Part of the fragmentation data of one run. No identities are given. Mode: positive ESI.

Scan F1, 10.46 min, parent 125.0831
111.992 42
115.964 86
116.973 27
125.083 100

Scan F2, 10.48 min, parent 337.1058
80.948 8
86.099 12
150.137 10
153.049 10
164.052 8
174.985 8
183.048 8
195.930 8
216.878 8
252.927 7
254.812 7
290.170 8
291.208 7
300.908 7
313.994 8
335.240 8
335.297 7
337.103 100

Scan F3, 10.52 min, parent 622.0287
184.890 10
229.923 11
245.939 8
290.933 9
366.262 11
392.269 8
415.978 8
419.765 10
475.998 9
477.999 8
561.383 9
600.464 25
619.366 11
619.470 9
619.576 9
620.371 11
620.440 11
622.029 100

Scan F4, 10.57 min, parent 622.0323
155.053 6
265.912 7
288.997 7
313.203 6
355.308 6
367.277 9
379.740 7
539.996 7
558.028 13
574.979 7
601.482 7
603.061 9
606.293 6
618.478 12
619.371 15
619.925 6
620.375 9
622.036 100

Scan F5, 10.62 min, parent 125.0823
115.963 68
120.027 100

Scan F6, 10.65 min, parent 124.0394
116.967 5
124.038 100

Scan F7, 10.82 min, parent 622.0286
125.005 6
142.072 6
247.933 7
264.952 6
265.279 6
331.953 6
334.919 6
348.257 11
367.950 7
455.983 8
477.258 8
618.218 7
618.470 14
618.887 6
619.367 19
619.482 6
620.391 8
622.030 100

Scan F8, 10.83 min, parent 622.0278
137.107 10
184.070 16
253.221 10
316.709 8
390.258 7
393.973 9
455.984 8
464.884 8
573.351 8
573.387 9
574.324 11
616.478 9
618.478 9
619.365 33
619.469 13
620.372 16
620.519 8
622.030 100

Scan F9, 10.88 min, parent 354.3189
75.027 15
93.039 11
95.016 8
117.069 11
131.090 7
145.107 9
153.158 10
162.136 9
184.067 13
187.986 8
279.083 10
295.296 15
313.294 19
327.231 9
331.263 7
331.304 93
332.311 13
354.319 100

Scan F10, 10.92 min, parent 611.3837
87.042 10
255.152 4
258.155 3
316.709 3
344.858 4
432.825 4
461.103 5
466.044 7
533.339 4
587.774 3
603.154 4
608.728 4
608.786 4
608.911 14
609.081 4
609.418 13
609.861 4
611.388 100

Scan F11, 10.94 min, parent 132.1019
86.096 31
97.009 26
106.017 11
110.018 9
111.019 14
115.942 8
115.960 27
116.064 8
118.968 12
132.105 100

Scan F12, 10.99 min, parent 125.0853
80.050 87
115.963 100
116.970 97

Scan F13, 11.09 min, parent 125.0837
83.064 28
115.967 97
118.966 41
125.084 100

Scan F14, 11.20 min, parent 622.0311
117.089 9
137.104 10
166.123 9
175.139 13
218.147 13
233.175 15
278.890 10
309.239 8
331.953 9
340.759 9
349.977 8
372.738 9
478.980 9
619.334 15
619.378 16
619.472 12
620.366 10
622.026 100

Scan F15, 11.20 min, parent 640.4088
81.022 2
87.042 7
99.080 5
139.076 2
200.123 7
240.304 3
258.157 3
286.839 3
287.199 2
292.953 2
316.205 3
334.885 2
340.799 2
475.287 3
612.181 3
637.925 7
638.439 8
640.412 100

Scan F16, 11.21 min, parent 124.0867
116.970 8
124.087 100

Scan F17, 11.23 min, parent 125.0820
116.969 24
125.080 100

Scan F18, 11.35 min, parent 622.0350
87.042 14
162.906 9
222.980 9
253.198 12
275.084 9
296.694 11
311.949 8
323.933 11
331.951 10
348.258 9
394.977 10
413.968 9
458.017 13
527.333 9
556.671 11
619.358 32
619.474 9
622.027 100

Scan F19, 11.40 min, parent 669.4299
87.046 5
140.953 2
179.028 2
200.122 2
203.127 3
233.169 1
287.183 3
371.253 2
404.779 2
432.802 2
541.435 2
617.910 1
646.425 1
665.641 2
666.953 29
667.453 21
667.919 2
669.432 100

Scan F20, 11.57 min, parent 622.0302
135.004 6
213.916 6
232.882 8
244.870 8
246.915 7
272.193 10
281.036 6
287.948 9
325.123 6
340.380 11
349.898 6
394.981 15
602.316 10
618.518 7
618.641 7
619.371 45
620.360 9
622.036 100

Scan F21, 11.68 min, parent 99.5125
88.005 68
89.005 85
97.011 97
99.514 100

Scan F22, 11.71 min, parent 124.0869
115.963 2
124.087 100

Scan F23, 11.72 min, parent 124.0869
116.960 5
124.086 100

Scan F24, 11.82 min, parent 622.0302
80.950 8
82.948 10
217.042 10
219.137 8
232.844 8
271.211 9
285.819 8
302.813 8
316.264 10
414.980 9
515.310 9
515.409 11
540.002 12
572.863 8
618.845 8
619.365 31
620.367 12
622.027 100

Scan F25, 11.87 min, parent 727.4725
87.045 7
203.128 3
258.170 3
327.291 2
341.188 2
387.243 2
552.497 3
552.534 2
675.458 2
675.961 2
704.470 3
704.969 2
724.811 5
724.998 20
725.168 2
725.494 17
725.834 6
727.472 100

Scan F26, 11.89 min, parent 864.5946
123.094 7
166.126 7
218.051 6
243.031 15
285.239 7
286.066 26
292.301 73
293.303 19
313.286 7
362.209 6
390.271 11
422.125 6
520.521 7
534.316 100
535.329 16
709.495 6
847.614 9
864.603 59

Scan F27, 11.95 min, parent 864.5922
207.003 8
225.017 9
243.032 10
282.277 10
286.068 27
292.299 83
293.303 13
311.312 9
313.286 10
390.281 12
520.516 7
534.316 60
535.325 26
598.319 8
740.735 7
774.733 7
781.938 7
864.594 100

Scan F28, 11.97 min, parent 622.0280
85.041 8
87.043 9
105.050 12
117.093 19
210.109 9
253.225 12
273.065 10
329.966 12
346.776 8
454.488 9
521.848 10
540.012 9
573.367 12
597.017 8
618.428 9
619.363 44
620.346 12
622.026 100

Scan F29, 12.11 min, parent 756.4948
87.044 8
157.128 1
200.117 2
229.139 1
233.171 1
316.213 1
559.363 1
704.472 2
733.483 3
733.990 2
734.486 2
753.062 1
753.535 1
753.938 1
754.014 26
754.516 18
754.710 2
756.493 100

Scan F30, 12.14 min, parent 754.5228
87.044 100
99.078 32
203.127 24
258.159 39
341.193 31
343.216 16
457.276 37
475.294 16
591.370 15
627.471 15
669.918 21
710.525 18
710.995 29
733.492 45
733.990 43
751.493 42
751.539 30
754.521 89

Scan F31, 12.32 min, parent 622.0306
99.078 8
117.096 13
177.988 8
184.981 10
186.905 8
188.010 8
245.939 8
246.911 8
290.928 8
331.223 10
380.284 8
573.367 12
583.766 12
619.367 74
620.361 13
620.389 12
620.469 7
622.023 100

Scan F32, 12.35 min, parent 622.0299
80.946 6
125.988 7
175.137 6
187.137 6
212.916 10
284.811 9
287.949 8
288.954 7
313.194 6
320.885 7
390.751 6
537.212 7
539.783 7
540.005 10
618.398 10
619.365 68
620.369 12
622.031 100

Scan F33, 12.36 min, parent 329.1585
90.979 10
116.069 6
117.956 8
131.051 9
145.106 9
162.911 8
163.909 10
190.904 10
212.875 7
223.025 11
245.836 6
262.894 13
263.889 30
281.896 15
287.930 12
305.185 7
327.251 8
329.156 100

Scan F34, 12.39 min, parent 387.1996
101.071 10
117.966 6
155.084 10
190.166 8
263.887 5
295.189 6
305.967 8
324.769 4
326.808 8
339.345 6
341.196 5
361.815 7
367.219 10
370.801 6
380.828 6
385.177 11
385.260 61
387.200 100

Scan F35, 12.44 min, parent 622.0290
133.085 9
190.898 12
243.931 8
264.038 9
284.297 8
329.963 11
331.219 11
455.997 9
481.221 9
532.669 9
573.347 18
573.382 17
608.359 11
619.311 14
619.368 80
620.371 22
620.436 14
622.030 100

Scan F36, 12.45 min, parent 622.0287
87.043 11
160.033 11
208.891 9
216.091 10
245.938 9
287.894 9
302.821 10
374.907 9
475.987 12
487.330 9
547.697 10
573.361 12
618.396 20
619.306 9
619.368 100
619.449 12
620.371 19
622.029 92

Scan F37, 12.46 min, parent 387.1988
162.906 8
206.891 6
216.923 6
258.954 5
269.955 7
283.150 6
305.105 9
317.810 6
324.020 6
341.195 14
352.817 7
355.772 8
366.971 8
385.114 7
385.173 15
385.251 27
385.447 5
387.201 100

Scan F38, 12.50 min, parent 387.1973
80.946 7
86.098 11
131.080 12
161.973 9
174.945 10
187.047 9
198.914 11
199.134 7
217.046 8
217.067 11
300.809 7
314.967 8
320.871 11
338.854 8
363.816 9
385.198 9
385.270 21
387.198 100

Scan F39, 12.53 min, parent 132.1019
86.099 47
87.091 16
97.009 14
98.008 11
100.976 18
101.011 14
111.020 14
115.961 14
120.962 14
132.100 100

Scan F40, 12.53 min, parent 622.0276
90.979 9
139.007 9
267.940 12
287.949 10
349.263 9
423.254 9
435.304 12
475.981 9
526.672 8
540.009 10
558.017 8
574.746 15
601.416 10
604.362 10
619.367 78
620.347 15
620.401 9
622.029 100

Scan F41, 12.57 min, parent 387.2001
80.951 5
148.938 6
181.971 8
201.176 8
312.115 7
313.150 7
323.329 6
331.133 6
338.345 6
341.193 8
341.241 8
342.773 6
343.760 5
344.759 6
381.321 5
385.255 21
385.305 12
387.201 100

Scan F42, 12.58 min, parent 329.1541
90.985 70
115.966 58
118.965 62
204.874 60
218.867 50
230.972 92
242.851 56
245.883 90
281.900 100
282.901 74
283.892 48
284.782 52
284.908 58
286.303 52
288.899 52
310.314 68
327.204 86
327.252 76

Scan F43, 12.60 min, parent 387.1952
80.945 42
152.991 17
184.889 25
205.159 10
217.063 13
217.925 11
228.843 24
284.116 10
295.219 12
341.197 34
342.192 13
351.217 10
351.834 13
355.301 17
365.278 16
379.329 10
385.255 100
385.298 28

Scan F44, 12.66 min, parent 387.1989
90.977 5
97.877 9
125.087 5
147.996 6
167.067 5
175.155 5
184.073 7
219.987 5
220.862 4
262.098 5
318.984 6
339.358 5
356.167 8
364.787 5
384.736 6
385.171 5
385.256 40
387.200 100

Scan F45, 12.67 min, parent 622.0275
87.046 18
105.944 9
184.888 11
190.904 12
245.931 11
284.815 23
328.876 10
351.968 12
360.281 12
384.764 10
540.014 12
573.360 8
605.912 9
618.377 12
618.423 8
619.364 58
620.371 20
622.026 100

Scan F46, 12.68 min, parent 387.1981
80.948 15
117.981 11
184.973 8
190.903 7
220.866 11
263.922 5
284.076 9
304.239 9
341.195 7
363.773 8
380.819 8
385.260 58
387.199 100

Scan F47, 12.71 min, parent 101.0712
100.077 24
100.510 10
101.071 100

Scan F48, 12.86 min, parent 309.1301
76.041 11
80.947 13
174.026 9
180.102 7
184.141 9
210.110 13
242.897 7
249.052 10
256.870 11
266.779 13
268.311 7
268.983 9
270.277 9
305.981 8
307.119 15
307.184 13
307.247 11
309.132 100

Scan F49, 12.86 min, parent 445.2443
95.087 8
128.952 9
129.883 11
162.911 8
193.115 8
242.844 12
245.112 9
342.779 10
363.149 8
367.144 13
384.805 8
399.188 10
402.067 8
403.002 9
425.981 9
443.290 21
443.330 21
445.244 100

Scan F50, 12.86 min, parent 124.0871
115.960 3
124.087 100

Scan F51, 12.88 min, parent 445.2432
162.907 5
253.201 6
268.760 6
284.812 6
313.062 7
341.198 6
352.200 6
353.236 9
380.824 7
399.238 20
400.237 6
400.740 7
403.051 8
442.318 7
443.082 8
443.295 11
443.331 24
445.241 100

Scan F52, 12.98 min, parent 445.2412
90.977 18
107.967 8
109.008 13
162.892 9
180.972 10
213.080 10
253.012 10
268.816 12
270.228 12
286.820 9
306.977 10
341.181 12
343.772 12
379.221 10
399.227 18
443.295 38
443.335 47
445.245 100

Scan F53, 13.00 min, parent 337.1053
80.949 9
149.013 12
157.116 9
158.961 8
164.061 13
167.925 15
168.952 18
190.902 15
193.072 11
202.130 10
255.811 11
270.870 10
278.166 15
280.812 11
291.877 11
302.794 9
335.049 16
337.102 100

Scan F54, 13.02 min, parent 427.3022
90.977 6
134.994 6
144.969 8
171.009 5
178.878 8
184.889 6
216.928 10
251.982 9
282.894 8
362.182 6
367.786 6
383.237 5
385.266 6
408.264 7
411.161 7
425.125 6
425.279 9
427.302 100

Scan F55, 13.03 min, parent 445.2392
107.969 8
184.892 7
198.916 7
217.084 10
267.013 9
280.165 9
280.996 6
317.010 7
353.159 10
358.248 10
364.018 9
384.008 6
398.725 7
399.233 31
400.244 9
443.295 13
443.336 36
445.241 100

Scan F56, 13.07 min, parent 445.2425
80.951 5
137.041 5
145.001 4
164.902 6
205.159 5
216.924 5
218.115 6
226.180 4
251.899 5
277.059 5
281.208 5
285.822 5
327.239 5
383.820 5
399.230 11
443.282 5
443.335 15
445.239 100

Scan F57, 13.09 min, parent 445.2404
90.977 17
123.120 25
132.106 13
140.070 10
162.909 14
177.101 11
181.099 13
198.137 16
203.103 12
217.022 14
246.045 9
299.147 11
307.068 15
368.277 12
399.234 45
443.276 16
443.336 33
445.239 100

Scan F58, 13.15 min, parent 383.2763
83.086 8
99.138 7
181.197 9
192.898 7
204.139 14
216.923 13
217.068 13
226.950 9
326.989 8
334.904 9
336.325 9
338.343 9
345.166 9
345.254 8
348.980 8
361.813 9
362.866 8
383.277 100

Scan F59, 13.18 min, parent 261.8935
135.081 70
184.878 72
201.124 59
205.025 50
215.883 78
215.973 24
230.875 26
240.874 100
243.119 52
260.135 57

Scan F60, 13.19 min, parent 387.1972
82.944 7
184.876 6
190.978 9
208.916 4
213.072 9
302.842 7
337.023 7
341.183 22
342.202 6
349.265 7
362.811 7
376.325 7
385.156 9
385.260 57
387.198 100

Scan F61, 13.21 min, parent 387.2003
80.945 7
83.878 11
146.936 9
188.023 7
218.114 6
247.132 9
265.912 11
285.056 10
304.270 11
304.974 7
322.324 6
344.812 7
381.323 6
384.431 7
385.192 6
385.258 42
385.298 22
387.197 100

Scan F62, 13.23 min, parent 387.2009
80.947 10
90.975 12
162.905 7
167.059 7
184.892 7
190.903 8
217.065 9
223.998 8
245.844 8
276.922 10
338.347 7
341.206 23
363.866 8
380.825 7
385.171 8
385.255 59
385.294 19
387.196 100

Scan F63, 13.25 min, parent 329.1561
90.977 13
104.024 9
117.958 10
194.867 10
210.890 8
244.123 9
253.914 19
257.890 9
260.948 10
261.912 9
263.885 33
281.895 13
282.912 14
285.917 9
288.908 9
300.196 10
306.687 9
329.159 100

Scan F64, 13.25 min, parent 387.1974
80.950 26
107.964 9
154.957 8
162.997 7
168.075 13
218.916 8
220.866 10
242.278 7
252.925 6
282.819 8
283.158 9
339.881 8
341.194 21
348.996 9
363.801 6
384.284 11
385.253 55
387.202 100

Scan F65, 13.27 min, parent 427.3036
90.976 12
91.961 6
91.979 6
184.887 7
185.057 5
209.887 7
217.055 6
231.210 5
246.909 6
285.801 5
328.789 6
357.200 5
357.796 5
362.768 6
386.302 4
424.724 5
425.260 6
427.300 100

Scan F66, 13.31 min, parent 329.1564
83.087 7
158.962 8
160.908 6
179.038 8
194.014 6
210.880 7
219.901 8
235.882 6
237.912 7
240.264 7
241.030 6
263.893 19
283.152 7
284.805 6
310.987 6
311.316 7
327.204 6
329.159 100

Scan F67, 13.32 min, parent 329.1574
124.121 8
134.949 10
162.904 9
180.894 9
212.983 11
238.156 15
242.185 13
248.906 8
253.901 10
258.885 8
263.886 20
271.178 11
281.887 11
286.904 11
296.179 11
327.242 9
327.379 12
329.157 100

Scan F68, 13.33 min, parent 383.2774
153.975 5
184.887 8
203.122 6
224.030 6
246.954 6
263.156 10
295.333 8
313.996 6
318.985 7
337.116 9
338.343 19
339.148 7
341.194 9
354.141 6
357.969 9
361.976 8
381.177 6
383.277 100

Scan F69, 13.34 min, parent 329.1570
90.979 10
95.015 11
162.893 9
165.109 7
171.063 9
190.855 8
210.880 10
223.977 13
235.896 19
242.871 8
243.884 9
263.880 13
281.903 18
282.087 9
284.819 10
286.974 9
286.994 8
329.160 100

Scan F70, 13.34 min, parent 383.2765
80.947 14
115.953 7
117.954 6
146.964 6
152.969 6
184.987 7
211.066 8
232.966 5
262.022 7
324.895 10
334.837 7
353.181 11
367.855 5
377.066 6
380.842 9
381.112 7
381.297 6
383.274 100

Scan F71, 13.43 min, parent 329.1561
80.947 13
90.976 20
116.971 32
126.964 10
162.904 10
221.901 13
222.023 8
263.892 27
264.882 14
280.898 15
284.813 10
287.111 9
288.821 8
290.075 10
327.235 9
327.252 10
327.349 10
329.156 100

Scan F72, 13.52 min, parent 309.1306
80.948 10
82.945 6
90.979 6
133.065 12
136.048 11
140.954 17
208.910 7
267.167 6
268.298 12
307.225 16
309.130 100

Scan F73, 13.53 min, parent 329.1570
90.977 9
120.961 9
157.088 7
159.084 10
162.904 9
162.999 8
216.865 8
235.897 10
245.225 8
253.904 7
262.894 8
283.154 11
284.816 8
285.912 10
288.834 7
304.915 8
306.913 7
329.158 100

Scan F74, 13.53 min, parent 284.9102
82.948 12
99.118 12
135.118 18
217.881 14
220.867 24
228.890 31
233.902 28
236.923 13
240.862 24
246.908 12
249.908 15
251.905 13
261.897 100
262.904 19
263.887 24
279.903 34
281.914 18
283.146 18

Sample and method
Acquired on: maXis
Run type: blank
Title: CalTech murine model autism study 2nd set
